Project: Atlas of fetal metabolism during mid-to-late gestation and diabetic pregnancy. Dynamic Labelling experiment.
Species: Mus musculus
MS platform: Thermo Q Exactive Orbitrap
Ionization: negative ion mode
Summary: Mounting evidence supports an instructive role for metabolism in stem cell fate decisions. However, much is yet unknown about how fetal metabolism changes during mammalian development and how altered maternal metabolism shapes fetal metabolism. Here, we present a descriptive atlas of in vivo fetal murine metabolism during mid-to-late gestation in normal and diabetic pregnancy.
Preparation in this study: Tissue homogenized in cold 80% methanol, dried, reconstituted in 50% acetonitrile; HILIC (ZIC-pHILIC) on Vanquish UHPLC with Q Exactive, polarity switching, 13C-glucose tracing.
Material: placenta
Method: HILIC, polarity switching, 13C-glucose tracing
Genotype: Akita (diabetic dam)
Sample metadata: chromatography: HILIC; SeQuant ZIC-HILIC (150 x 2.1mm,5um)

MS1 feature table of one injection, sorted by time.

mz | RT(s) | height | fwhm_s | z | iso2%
145.982 | 209 | 3.2e4 | 42 | - | -
166.956 | 209 | 2.8e4 | 85 | - | -
360.887 | 209 | 2.5e4 | 115 | - | -
192.000 | 209 | 2.1e4 | 26 | - | -
145.122 | 209 | 1.9e4 | 234 | - | -
145.013 | 209 | 1.7e4 | 39 | - | -
291.199 | 209 | 1.5e4 | 75 | - | -
71.012 | 212 | 1.5e5 | 26 | - | -
221.011 | 212 | 8.7e4 | 26 | - | -
276.084 | 212 | 7.5e4 | 23 | - | -
80.010 | 212 | 6.9e4 | 45 | - | -
99.018 | 212 | 3.9e4 | 85 | - | -
237.087 | 212 | 3.8e4 | 16 | - | -
320.894 | 212 | 3.5e4 | 125 | - | -
321.010 | 212 | 3.2e4 | 125 | - | -
138.940 | 212 | 3.0e4 | 59 | - | -
352.861 | 212 | 2.9e4 | 33 | - | -
286.889 | 212 | 2.8e4 | 36 | - | -
359.123 | 212 | 2.8e4 | 13 | - | -
280.902 | 212 | 2.3e4 | 138 | - | -
253.926 | 212 | 2.3e4 | 49 | - | -
174.001 | 212 | 2.2e4 | 23 | - | -
78.965 | 212 | 2.2e4 | 247 | - | -
248.894 | 212 | 2.1e4 | 42 | - | -
139.974 | 212 | 2.1e4 | 39 | - | -
282.910 | 212 | 1.9e4 | 121 | - | -
270.974 | 215 | 1.4e5 | 29 | - | -
215.046 | 215 | 9.3e4 | 150 | - | -
192.997 | 215 | 9.1e4 | 26 | - | -
114.023 | 215 | 6.6e4 | 20 | - | -
146.981 | 215 | 4.7e4 | 20 | - | -
148.050 | 215 | 4.6e4 | 23 | - | -
258.920 | 215 | 4.3e4 | 109 | - | -
107.043 | 215 | 4.0e4 | 39 | - | -
133.030 | 215 | 3.7e4 | 23 | - | -
131.035 | 215 | 3.2e4 | 23 | - | -
235.081 | 215 | 2.2e4 | 33 | - | -
361.003 | 215 | 1.8e4 | 115 | - | -
72.992 | 215 | 1.8e4 | 42 | - | -
89.014 | 218 | 1.6e5 | 13 | - | -
